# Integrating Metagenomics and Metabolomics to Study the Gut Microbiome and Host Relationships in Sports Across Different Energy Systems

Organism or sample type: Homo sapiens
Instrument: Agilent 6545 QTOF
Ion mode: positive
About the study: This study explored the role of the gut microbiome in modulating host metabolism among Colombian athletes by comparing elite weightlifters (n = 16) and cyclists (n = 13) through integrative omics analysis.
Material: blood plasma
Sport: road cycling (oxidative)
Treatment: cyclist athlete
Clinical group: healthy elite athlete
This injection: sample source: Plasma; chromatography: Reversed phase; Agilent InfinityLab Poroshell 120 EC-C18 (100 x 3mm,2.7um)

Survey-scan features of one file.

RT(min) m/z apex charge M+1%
13.95 921.457 1.2e3 - -
13.95 821.588 1.2e3 - -
13.95 748.582 1.2e3 - -
13.96 880.479 4.6e3 - -
13.96 536.406 3.1e3 1 53
13.96 707.544 2.0e3 - -
13.96 797.588 1.6e3 - -
13.96 923.495 1.3e3 - -
13.96 807.629 1.2e3 - -
13.96 863.509 1.2e3 - -
13.96 725.556 1.1e3 - -
13.98 116.972 3.9e3 - -
13.98 824.560 1.9e3 - -
13.98 931.496 1.8e3 - -
13.98 504.344 1.7e3 - -
13.98 889.526 1.5e3 1 90
13.98 886.521 1.4e3 - -
13.98 946.468 1.3e3 - -
13.98 865.490 1.1e3 - -
14.00 904.479 6.6e3 - -
14.00 906.491 3.6e3 - -
14.00 427.304 2.7e3 - -
14.00 822.539 2.1e3 - -
14.00 392.315 1.6e3 - -
14.00 419.316 1.5e3 - -
14.00 805.612 1.3e3 - -
14.00 812.545 1.3e3 - -
14.00 463.341 1.2e3 - -
14.01 450.319 5.5e3 - -
14.01 428.338 4.2e3 1 35
14.01 386.400 2.1e3 - -
14.01 501.394 1.9e3 - -
14.01 799.542 1.4e3 - -
14.01 922.455 1.2e3 - -
14.03 790.576 3.5e3 - -
14.03 177.112 1.6e3 - -
14.03 584.487 1.5e3 - -
14.03 104.107 1.5e3 - -
14.05 150.112 2.9e3 - -
14.05 662.446 2.6e3 - -
14.05 83.049 1.8e3 - -
14.05 650.441 1.6e3 - -
14.05 131.085 1.6e3 - -
14.05 129.054 1.5e3 - -
14.05 572.360 1.2e3 - -
14.05 118.107 1.2e3 - -
14.05 526.325 1.1e3 - -
14.06 107.086 7.8e3 - -
14.06 129.092 7.4e3 - -
14.06 77.039 6.2e3 - -
14.06 587.215 5.4e3 - -
14.06 81.070 5.2e3 - -
14.06 135.081 5.0e3 - -
14.06 169.086 5.0e3 - -
14.06 69.070 4.9e3 - -
14.06 99.081 4.7e3 - -
14.06 217.159 4.7e3 - -
14.06 57.034 4.6e3 - -
14.06 85.029 4.4e3 - -
14.06 141.091 4.3e3 - -
14.06 123.081 4.3e3 - -
14.06 194.118 4.3e3 - -
14.06 57.070 4.2e3 - -
14.06 107.049 4.2e3 - -
14.06 87.081 4.2e3 - -
14.06 333.171 4.1e3 - -
14.06 187.097 4.0e3 - -
14.06 251.128 4.0e3 - -
14.06 117.054 3.9e3 - -
14.06 247.134 3.8e3 - -
14.06 69.034 3.7e3 - -
14.06 102.092 3.7e3 - -
14.06 117.070 3.5e3 - -
14.06 83.086 3.5e3 - -
14.06 103.075 3.5e3 - -
14.06 95.086 3.3e3 - -
14.06 111.044 3.0e3 - -
14.06 97.065 3.0e3 - -
14.06 103.039 3.0e3 - -
14.06 335.186 3.0e3 - -
14.06 543.344 3.0e3 - -
14.06 544.361 2.9e3 - -
14.06 55.055 2.9e3 - -
14.06 134.127 2.9e3 - -
14.06 117.091 2.8e3 - -
14.06 67.055 2.6e3 - -
14.06 93.070 2.5e3 - -
14.06 120.057 2.4e3 - -
14.06 79.054 2.4e3 - -
14.06 91.054 2.0e3 - -
14.06 141.114 1.8e3 - -
14.06 115.076 1.8e3 - -
14.06 106.086 1.8e3 - -
14.06 99.044 1.7e3 - -
14.06 605.336 1.4e3 - -
14.06 121.072 1.3e3 - -
14.08 487.337 7.7e3 1 23
14.08 625.397 3.8e3 - -
14.08 134.116 2.9e3 - -
14.08 143.107 2.6e3 - -
14.08 511.287 2.0e3 - -
14.09 171.127 4.1e3 - -
14.11 297.083 7.6e3 - -
14.11 371.103 5.2e3 - -
14.11 445.120 3.7e3 - -
14.11 520.313 2.0e3 - -
14.11 298.380 1.2e3 - -
14.13 507.366 6.0e3 1 41
14.13 85.941 4.1e3 - -
14.13 618.422 2.9e3 - -
14.13 431.352 1.5e3 - -
14.13 101.060 1.4e3 - -
14.14 481.350 7.2e3 - -
14.14 281.248 4.9e3 - -
14.14 702.538 3.5e3 1 59
14.14 283.263 2.1e3 - -
14.14 744.462 1.5e3 - -
14.14 503.376 1.3e3 - -
14.14 865.524 1.3e3 1 65
14.16 788.666 3.1e3 - -
14.16 309.204 1.7e3 - -
14.16 702.563 1.6e3 - -
14.16 725.556 1.5e3 - -
14.16 719.572 1.4e3 - -
14.18 344.262 7.4e3 1 22
14.18 658.510 4.7e3 - -
14.18 251.046 4.1e3 - -
14.18 281.154 4.0e3 - -
14.18 531.365 1.7e3 - -
14.18 102.955 1.7e3 - -
14.18 748.576 1.3e3 - -
14.19 121.065 6.0e3 - -
14.19 425.364 2.4e3 - -
14.19 574.396 2.3e3 - -
14.19 125.000 1.8e3 - -
14.19 209.012 1.6e3 - -
14.19 717.551 1.3e3 - -
14.19 743.610 1.3e3 - -
14.19 823.641 1.2e3 - -
14.21 374.304 7.1e3 1 33
14.21 371.102 6.0e3 - -
14.21 225.043 4.6e3 - -
14.21 207.033 3.1e3 - -
14.21 355.071 2.9e3 - -
14.21 485.354 2.5e3 - -
14.21 87.936 2.1e3 - -
14.21 812.549 1.5e3 - -
14.21 770.511 1.4e3 - -
14.21 79.939 1.4e3 - -
14.21 664.458 1.2e3 - -
14.21 800.610 1.2e3 - -
14.23 501.394 5.3e3 - -
14.23 541.387 4.5e3 - -
14.23 352.340 3.8e3 - -
14.23 352.358 2.5e3 - -
14.23 129.018 1.5e3 - -
14.23 277.217 1.5e3 - -
14.23 177.128 1.5e3 - -
14.23 659.514 1.4e3 - -
14.23 304.318 1.2e3 - -
14.24 614.485 5.2e3 1 45
14.24 118.967 2.0e3 - -
14.24 496.340 1.7e3 - -
14.24 504.345 1.5e3 - -
14.24 535.401 1.4e3 - -
14.24 73.029 1.1e3 - -
14.24 770.674 1.1e3 - -
14.26 400.248 5.2e3 - -
14.26 405.203 3.1e3 - -
14.26 509.278 2.0e3 - -
14.26 132.102 1.8e3 - -
14.26 114.092 1.5e3 - -
14.26 890.513 1.4e3 1 76
14.26 898.463 1.4e3 - -
14.26 823.513 1.3e3 - -
14.28 263.238 5.5e3 - -
14.28 570.458 5.2e3 1 37
14.28 314.271 4.3e3 - -
14.28 530.369 2.2e3 - -
14.28 272.222 1.8e3 - -
14.28 399.251 1.8e3 - -
14.28 887.503 1.3e3 - -
14.28 363.313 1.2e3 - -
14.28 825.556 1.2e3 - -
14.29 507.366 6.2e3 - -
14.29 313.274 2.9e3 - -
14.29 848.596 2.5e3 - -
14.29 235.206 1.3e3 - -
14.29 719.577 1.2e3 - -
14.29 824.611 1.1e3 - -
14.31 387.311 6.2e3 - -
14.31 489.356 5.7e3 1 30
14.31 509.381 4.2e3 - -
14.31 403.358 3.4e3 - -
14.31 569.432 3.1e3 - -
14.31 431.353 2.0e3 - -
14.31 573.453 1.2e3 - -
14.33 526.432 5.0e3 1 33
14.33 897.456 1.7e3 - -
14.33 283.175 1.5e3 - -
